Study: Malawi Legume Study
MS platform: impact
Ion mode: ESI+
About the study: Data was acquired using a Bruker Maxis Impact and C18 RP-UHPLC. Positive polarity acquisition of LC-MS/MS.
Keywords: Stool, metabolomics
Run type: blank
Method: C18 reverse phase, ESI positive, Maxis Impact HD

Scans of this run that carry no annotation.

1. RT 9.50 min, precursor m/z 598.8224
90.980 = 12 / 107.964 = 8 / 158.965 = 23 / 170.030 = 5 / 184.895 = 9 / 192.890 = 8 / 200.948 = 10 / 205.045 = 5 / 216.925 = 6 / 225.976 = 9 / 226.947 = 100 / 243.023 = 7 / 248.865 = 5 / 248.979 = 7 / 267.051 = 6 / 274.065 = 5 / 282.277 = 7 / 294.945 = 21 / 312.309 = 5 / 324.890 = 5 / 336.922 = 8 / 353.805 = 7 / 362.923 = 14 / 367.210 = 5 / 376.937 = 6 / 389.017 = 6 / 396.928 = 6 / 404.929 = 6 / 411.370 = 5 / 428.896 = 8 / 430.914 = 16 / 482.760 = 8 / 488.785 = 6 / 555.038 = 9 / 558.010 = 6 / 596.659 = 8

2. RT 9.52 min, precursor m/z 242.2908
85.102 = 80 / 90.978 = 88 / 106.951 = 92 / 107.968 = 100 / 172.980 = 80 / 198.957 = 88 / 199.160 = 96 / 214.098 = 80 / 238.877 = 96

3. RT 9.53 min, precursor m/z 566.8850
90.945 = 7 / 90.977 = 27 / 132.989 = 8 / 140.076 = 7 / 148.981 = 8 / 158.961 = 53 / 184.885 = 12 / 192.902 = 7 / 218.921 = 6 / 223.968 = 8 / 226.949 = 100 / 258.950 = 7 / 265.901 = 8 / 281.297 = 12 / 282.277 = 11 / 294.936 = 17 / 295.929 = 7 / 309.880 = 6 / 310.269 = 6 / 310.315 = 10 / 311.290 = 6 / 311.320 = 7 / 328.376 = 11 / 342.781 = 7 / 350.832 = 8 / 352.790 = 6 / 353.800 = 8 / 362.922 = 26 / 364.924 = 13 / 412.299 = 7 / 430.900 = 15 / 431.916 = 14 / 436.019 = 10 / 453.858 = 8 / 563.417 = 9 / 564.493 = 7

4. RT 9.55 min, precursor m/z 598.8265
90.979 = 12 / 92.982 = 5 / 133.088 = 5 / 158.963 = 29 / 164.929 = 8 / 200.951 = 18 / 226.951 = 100 / 233.165 = 6 / 266.848 = 5 / 275.133 = 6 / 283.266 = 7 / 293.995 = 7 / 294.935 = 45 / 295.959 = 6 / 296.878 = 7 / 297.002 = 5 / 304.221 = 7 / 352.797 = 5 / 354.977 = 6 / 362.926 = 55 / 363.918 = 5 / 364.973 = 6 / 377.119 = 6 / 392.894 = 10 / 394.877 = 5 / 395.018 = 9 / 419.819 = 5 / 420.786 = 12 / 430.913 = 11 / 460.837 = 6 / 465.268 = 10 / 474.989 = 5 / 504.925 = 6 / 563.349 = 5 / 596.391 = 16 / 596.610 = 7

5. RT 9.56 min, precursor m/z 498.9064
90.978 = 42 / 91.980 = 11 / 102.073 = 9 / 107.965 = 6 / 133.994 = 7 / 158.963 = 63 / 184.887 = 13 / 195.093 = 5 / 216.928 = 7 / 226.913 = 12 / 226.952 = 100 / 251.124 = 5 / 265.101 = 5 / 268.945 = 5 / 293.026 = 5 / 294.941 = 14 / 296.865 = 6 / 297.172 = 5 / 315.259 = 5 / 319.302 = 11 / 320.869 = 5 / 328.872 = 5 / 356.199 = 8 / 361.026 = 6 / 363.924 = 12 / 365.114 = 5 / 383.023 = 5 / 404.755 = 8 / 428.953 = 5 / 430.907 = 9 / 432.958 = 6 / 442.939 = 5 / 445.046 = 5 / 446.264 = 6 / 460.983 = 7 / 495.855 = 9

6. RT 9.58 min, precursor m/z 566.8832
90.978 = 51 / 158.942 = 8 / 158.963 = 76 / 160.967 = 8 / 189.933 = 8 / 226.950 = 100 / 228.950 = 21 / 240.267 = 9 / 281.293 = 14 / 282.274 = 16 / 284.294 = 11 / 296.944 = 8 / 302.810 = 7 / 310.310 = 17 / 326.895 = 8 / 327.346 = 13 / 328.904 = 7 / 352.807 = 7 / 361.003 = 8 / 362.926 = 80 / 363.897 = 7 / 366.940 = 13 / 382.758 = 10 / 383.978 = 7 / 397.015 = 12 / 398.995 = 8 / 399.883 = 12 / 428.973 = 10 / 429.960 = 10 / 430.846 = 11 / 430.909 = 13 / 431.134 = 16 / 465.131 = 8 / 500.968 = 10 / 525.409 = 9 / 563.382 = 8

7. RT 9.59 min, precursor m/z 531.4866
90.978 = 20 / 158.961 = 22 / 198.955 = 3 / 200.949 = 7 / 226.949 = 96 / 227.951 = 7 / 284.798 = 3 / 294.935 = 4 / 306.872 = 3 / 362.927 = 8 / 394.881 = 3 / 529.380 = 4 / 531.487 = 100

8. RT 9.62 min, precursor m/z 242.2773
85.100 = 100 / 90.978 = 78 / 107.945 = 46 / 107.959 = 62 / 135.987 = 49 / 174.928 = 57 / 196.011 = 43 / 233.901 = 43

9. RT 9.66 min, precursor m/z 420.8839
80.948 = 22 / 82.948 = 9 / 84.045 = 12 / 90.976 = 14 / 105.991 = 8 / 111.970 = 7 / 128.940 = 7 / 148.932 = 10 / 158.965 = 29 / 176.973 = 9 / 184.886 = 13 / 184.980 = 7 / 191.020 = 6 / 216.920 = 57 / 217.079 = 11 / 218.908 = 25 / 218.969 = 9 / 222.912 = 7 / 226.948 = 100 / 242.810 = 9 / 251.092 = 9 / 254.975 = 7 / 283.966 = 7 / 285.819 = 7 / 286.984 = 12 / 302.832 = 9 / 303.155 = 9 / 304.973 = 6 / 321.138 = 16 / 352.783 = 7 / 352.810 = 7 / 353.803 = 7 / 354.970 = 15 / 355.283 = 7 / 372.975 = 7 / 419.274 = 7

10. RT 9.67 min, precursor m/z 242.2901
80.945 = 69 / 85.102 = 92 / 90.979 = 100 / 102.085 = 49 / 106.947 = 62 / 107.967 = 80 / 170.093 = 72 / 171.121 = 92 / 172.113 = 54 / 175.015 = 41 / 181.145 = 80 / 214.158 = 54 / 226.166 = 56

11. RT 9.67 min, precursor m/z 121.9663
121.074 = 7 / 121.966 = 100 / 122.073 = 12

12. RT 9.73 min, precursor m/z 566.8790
80.950 = 7 / 90.979 = 30 / 113.133 = 7 / 126.961 = 7 / 151.047 = 6 / 158.965 = 28 / 161.046 = 7 / 182.965 = 7 / 184.881 = 6 / 205.036 = 8 / 226.952 = 100 / 234.024 = 6 / 238.905 = 7 / 286.996 = 6 / 292.968 = 9 / 294.945 = 9 / 295.888 = 7 / 305.208 = 7 / 309.326 = 7 / 310.309 = 19 / 332.962 = 12 / 333.131 = 9 / 352.803 = 9 / 361.049 = 8 / 362.924 = 24 / 363.950 = 8 / 394.199 = 9 / 399.006 = 7 / 399.176 = 8 / 412.856 = 6 / 414.996 = 6 / 430.867 = 7 / 430.915 = 24 / 432.950 = 9 / 476.650 = 7 / 565.349 = 7

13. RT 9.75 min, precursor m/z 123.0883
82.058 = 6 / 83.062 = 5 / 98.951 = 5 / 107.063 = 7 / 123.092 = 100

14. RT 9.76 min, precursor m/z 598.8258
90.975 = 15 / 91.981 = 7 / 106.968 = 8 / 107.967 = 8 / 129.993 = 11 / 135.003 = 9 / 158.962 = 100 / 184.977 = 12 / 190.911 = 9 / 204.985 = 9 / 209.939 = 11 / 226.948 = 91 / 232.911 = 9 / 256.898 = 8 / 265.956 = 8 / 276.896 = 8 / 292.915 = 9 / 292.968 = 7 / 294.939 = 21 / 295.889 = 8 / 326.878 = 8 / 327.958 = 9 / 362.924 = 15 / 403.126 = 12 / 404.860 = 12 / 428.974 = 13 / 430.904 = 14 / 431.035 = 8 / 432.915 = 8 / 433.002 = 8 / 436.944 = 9 / 488.790 = 9 / 526.919 = 8 / 528.853 = 8 / 530.955 = 7 / 595.455 = 9

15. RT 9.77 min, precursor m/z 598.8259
90.979 = 15 / 101.096 = 4 / 107.966 = 3 / 158.964 = 18 / 159.964 = 3 / 168.041 = 5 / 175.130 = 3 / 189.049 = 5 / 200.954 = 18 / 221.117 = 4 / 226.947 = 100 / 228.953 = 7 / 236.097 = 3 / 236.850 = 4 / 252.883 = 7 / 258.881 = 5 / 277.969 = 4 / 280.961 = 3 / 290.960 = 4 / 293.088 = 4 / 294.936 = 21 / 324.995 = 6 / 336.920 = 7 / 346.762 = 4 / 352.805 = 7 / 362.928 = 45 / 364.981 = 4 / 394.879 = 3 / 401.003 = 3 / 427.959 = 4 / 430.913 = 27 / 488.910 = 4 / 530.033 = 3 / 532.193 = 5 / 596.307 = 4 / 596.908 = 3

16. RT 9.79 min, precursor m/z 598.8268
90.979 = 29 / 108.988 = 6 / 120.982 = 10 / 158.963 = 42 / 174.011 = 6 / 184.890 = 8 / 190.897 = 6 / 200.949 = 7 / 210.943 = 6 / 218.906 = 6 / 226.949 = 100 / 228.954 = 8 / 245.086 = 6 / 256.061 = 6 / 266.922 = 8 / 274.898 = 8 / 284.920 = 6 / 294.939 = 38 / 312.329 = 6 / 322.973 = 7 / 326.867 = 7 / 346.790 = 6 / 362.926 = 18 / 363.041 = 5 / 383.041 = 7 / 387.131 = 5 / 393.885 = 5 / 394.892 = 12 / 429.866 = 6 / 430.823 = 5 / 430.906 = 13 / 465.004 = 9 / 471.333 = 7 / 486.883 = 8 / 532.999 = 6 / 596.402 = 5

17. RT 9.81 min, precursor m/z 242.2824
85.106 = 10 / 86.106 = 3 / 90.976 = 4 / 107.973 = 6 / 135.149 = 5 / 202.883 = 3 / 202.900 = 5 / 215.130 = 5 / 226.085 = 4 / 242.281 = 100

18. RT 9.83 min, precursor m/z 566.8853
80.951 = 6 / 90.976 = 35 / 107.967 = 5 / 158.964 = 52 / 159.132 = 5 / 226.952 = 100 / 252.963 = 6 / 262.973 = 5 / 282.280 = 10 / 282.804 = 5 / 283.285 = 6 / 284.809 = 10 / 292.131 = 6 / 312.968 = 5 / 320.867 = 5 / 329.101 = 5 / 333.008 = 10 / 344.145 = 5 / 350.077 = 6 / 352.805 = 5 / 362.881 = 10 / 362.919 = 37 / 364.892 = 5 / 398.926 = 6 / 402.304 = 6 / 420.887 = 6 / 429.938 = 6 / 430.909 = 33 / 431.910 = 5 / 498.927 = 5 / 505.281 = 5 / 520.042 = 5 / 520.974 = 7 / 535.915 = 6 / 564.412 = 7 / 564.613 = 5

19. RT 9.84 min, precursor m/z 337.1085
127.034 = 57 / 132.989 = 57 / 169.027 = 91 / 170.017 = 69 / 170.965 = 51 / 202.042 = 86 / 203.050 = 69 / 209.021 = 57 / 210.139 = 100 / 287.976 = 49 / 335.220 = 69

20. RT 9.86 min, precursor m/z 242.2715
85.103 = 31 / 90.980 = 100 / 163.099 = 40 / 175.029 = 34 / 226.100 = 43

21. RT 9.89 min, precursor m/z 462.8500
80.951 = 3 / 82.945 = 4 / 90.979 = 70 / 122.133 = 6 / 158.963 = 75 / 186.993 = 5 / 190.898 = 4 / 226.949 = 100 / 252.089 = 3 / 252.875 = 5 / 264.928 = 3 / 268.960 = 3 / 288.931 = 5 / 294.922 = 3 / 295.080 = 3 / 297.946 = 4 / 323.970 = 5 / 326.873 = 6 / 329.039 = 3 / 332.855 = 4 / 336.184 = 4 / 388.156 = 5 / 395.016 = 4 / 459.526 = 6 / 460.382 = 3 / 461.230 = 4

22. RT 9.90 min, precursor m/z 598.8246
90.975 = 16 / 118.974 = 5 / 147.120 = 4 / 158.962 = 24 / 170.090 = 4 / 182.891 = 5 / 196.137 = 5 / 200.947 = 8 / 206.889 = 6 / 216.922 = 4 / 226.949 = 100 / 227.001 = 4 / 247.836 = 5 / 281.900 = 4 / 294.940 = 21 / 306.011 = 6 / 324.911 = 5 / 336.935 = 5 / 347.210 = 4 / 362.927 = 28 / 416.957 = 4 / 423.212 = 4 / 430.761 = 6 / 430.918 = 8 / 431.922 = 6 / 465.036 = 4 / 473.116 = 4 / 482.741 = 4 / 484.081 = 4 / 506.855 = 4 / 530.991 = 5 / 532.302 = 4 / 533.056 = 4 / 596.390 = 6 / 596.868 = 5 / 597.280 = 5

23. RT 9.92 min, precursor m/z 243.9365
90.982 = 7 / 107.966 = 5 / 142.165 = 7 / 148.086 = 5 / 154.997 = 5 / 160.111 = 5 / 162.098 = 5 / 175.947 = 9 / 184.088 = 6 / 186.112 = 8 / 197.985 = 5 / 199.120 = 4 / 242.076 = 9 / 242.246 = 4 / 242.282 = 100

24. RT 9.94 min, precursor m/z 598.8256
80.952 = 4 / 90.978 = 15 / 132.983 = 7 / 158.963 = 24 / 159.961 = 3 / 161.006 = 5 / 185.884 = 3 / 190.978 = 6 / 226.950 = 100 / 243.933 = 3 / 257.962 = 3 / 270.983 = 3 / 276.026 = 5 / 294.933 = 8 / 298.965 = 4 / 326.871 = 3 / 352.891 = 3 / 362.878 = 4 / 362.925 = 37 / 392.882 = 3 / 399.933 = 4 / 430.909 = 10 / 596.599 = 4

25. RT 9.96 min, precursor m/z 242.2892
85.100 = 18 / 106.954 = 21 / 107.966 = 100 / 147.037 = 35 / 148.047 = 18 / 158.965 = 31 / 172.980 = 19 / 175.006 = 24 / 175.035 = 12 / 175.956 = 31 / 179.978 = 17 / 198.953 = 11 / 213.051 = 11 / 232.892 = 14

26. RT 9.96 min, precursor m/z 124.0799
84.068 = 100

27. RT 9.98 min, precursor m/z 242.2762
85.090 = 24 / 88.077 = 20 / 90.980 = 100 / 184.883 = 15 / 193.045 = 18 / 213.979 = 14 / 238.873 = 21

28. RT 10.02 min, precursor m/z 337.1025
132.987 = 6 / 135.004 = 6 / 140.977 = 7 / 148.111 = 7 / 188.084 = 7 / 197.062 = 4 / 209.027 = 4 / 210.124 = 4 / 267.121 = 4 / 269.069 = 4 / 275.167 = 3 / 331.191 = 3 / 335.193 = 9 / 335.253 = 5 / 335.302 = 3 / 337.101 = 100

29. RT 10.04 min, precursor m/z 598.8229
90.979 = 29 / 132.982 = 4 / 158.963 = 14 / 191.062 = 4 / 200.951 = 9 / 226.888 = 6 / 226.949 = 100 / 227.284 = 4 / 227.951 = 3 / 229.009 = 3 / 243.943 = 3 / 244.163 = 3 / 254.997 = 4 / 256.963 = 7 / 260.983 = 4 / 263.953 = 3 / 294.908 = 4 / 294.939 = 16 / 295.150 = 4 / 327.074 = 7 / 339.196 = 5 / 352.795 = 5 / 362.789 = 7 / 362.923 = 28 / 363.934 = 5 / 386.970 = 4 / 430.912 = 12 / 435.096 = 3 / 462.971 = 5 / 464.947 = 4 / 518.990 = 5 / 534.348 = 3 / 555.991 = 4 / 567.454 = 4 / 595.386 = 4 / 596.610 = 4

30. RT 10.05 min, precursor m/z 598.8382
90.977 = 28 / 158.964 = 21 / 159.007 = 4 / 167.111 = 4 / 170.031 = 4 / 184.889 = 5 / 200.953 = 9 / 226.875 = 3 / 226.949 = 100 / 227.959 = 4 / 229.009 = 5 / 229.045 = 4 / 240.969 = 5 / 294.935 = 5 / 329.033 = 3 / 336.930 = 4 / 346.009 = 3 / 362.922 = 24 / 429.949 = 3 / 430.918 = 7 / 431.904 = 3 / 464.952 = 3 / 488.795 = 3 / 491.024 = 3 / 529.006 = 4 / 532.962 = 3 / 596.875 = 3

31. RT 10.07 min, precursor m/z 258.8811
90.977 = 100 / 91.984 = 6 / 105.013 = 10 / 108.991 = 5 / 130.963 = 5 / 148.005 = 5 / 191.024 = 7 / 203.031 = 6 / 213.010 = 6 / 214.995 = 4 / 241.210 = 6 / 257.161 = 9

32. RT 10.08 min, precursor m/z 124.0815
83.044 = 28 / 83.063 = 100 / 107.062 = 79

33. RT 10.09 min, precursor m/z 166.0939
124.086 = 32 / 125.080 = 9 / 126.067 = 4 / 148.084 = 6 / 149.087 = 5 / 150.130 = 5 / 166.095 = 100

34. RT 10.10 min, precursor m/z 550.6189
81.031 = 25 / 90.976 = 53 / 107.966 = 30 / 140.060 = 19 / 153.858 = 32 / 158.907 = 43 / 190.959 = 30 / 200.945 = 44 / 213.006 = 20 / 216.912 = 21 / 226.950 = 100 / 244.169 = 23 / 250.976 = 25 / 276.950 = 20 / 297.334 = 28 / 298.349 = 44 / 300.183 = 20 / 311.928 = 43 / 325.200 = 18 / 337.086 = 19 / 343.227 = 21 / 345.244 = 27 / 350.951 = 21 / 385.182 = 21 / 386.966 = 18 / 400.204 = 20 / 407.401 = 24 / 413.002 = 18 / 414.851 = 20 / 418.836 = 20 / 437.296 = 22 / 447.893 = 22 / 483.174 = 27 / 485.891 = 17 / 491.353 = 19 / 534.529 = 19

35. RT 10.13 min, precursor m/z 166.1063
82.067 = 13 / 83.062 = 9 / 121.080 = 11 / 124.067 = 20 / 124.087 = 100 / 125.091 = 16 / 148.092 = 14 / 149.078 = 9

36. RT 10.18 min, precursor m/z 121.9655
121.967 = 100 / 122.098 = 11

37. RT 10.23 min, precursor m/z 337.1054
132.986 = 3 / 135.002 = 4 / 136.004 = 3 / 137.135 = 3 / 169.003 = 4 / 179.178 = 3 / 195.139 = 4 / 203.028 = 6 / 203.070 = 4 / 217.127 = 4 / 226.948 = 4 / 267.116 = 4 / 268.959 = 13 / 269.068 = 3 / 269.139 = 4 / 270.921 = 5 / 271.069 = 6 / 277.139 = 4 / 320.111 = 5 / 335.186 = 4 / 335.225 = 8 / 337.102 = 100

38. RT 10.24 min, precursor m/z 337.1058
90.979 = 6 / 114.082 = 7 / 132.988 = 16 / 135.005 = 9 / 135.992 = 5 / 193.076 = 5 / 202.952 = 7 / 218.918 = 7 / 268.965 = 9 / 269.002 = 4 / 269.084 = 4 / 278.098 = 4 / 279.115 = 4 / 279.172 = 9 / 295.172 = 7 / 322.141 = 4 / 335.151 = 4 / 335.179 = 18 / 337.102 = 100

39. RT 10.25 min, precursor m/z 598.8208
90.977 = 17 / 97.079 = 3 / 135.002 = 6 / 158.962 = 26 / 200.801 = 4 / 226.914 = 6 / 226.951 = 100 / 227.946 = 4 / 228.954 = 5 / 242.287 = 4 / 270.974 = 3 / 294.935 = 9 / 296.139 = 3 / 326.904 = 7 / 347.907 = 3 / 362.924 = 32 / 393.979 = 3 / 398.962 = 3 / 430.913 = 16 / 464.867 = 4 / 473.041 = 5 / 482.928 = 4 / 528.979 = 4 / 558.357 = 4 / 595.336 = 5

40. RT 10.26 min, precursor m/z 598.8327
90.978 = 20 / 107.917 = 5 / 128.952 = 4 / 132.960 = 4 / 158.963 = 44 / 176.068 = 3 / 200.954 = 5 / 213.980 = 4 / 216.886 = 4 / 216.917 = 5 / 226.949 = 100 / 294.935 = 20 / 329.197 = 4 / 362.863 = 5 / 362.926 = 13 / 370.268 = 5 / 530.880 = 3 / 533.006 = 4 / 596.397 = 4 / 596.609 = 5
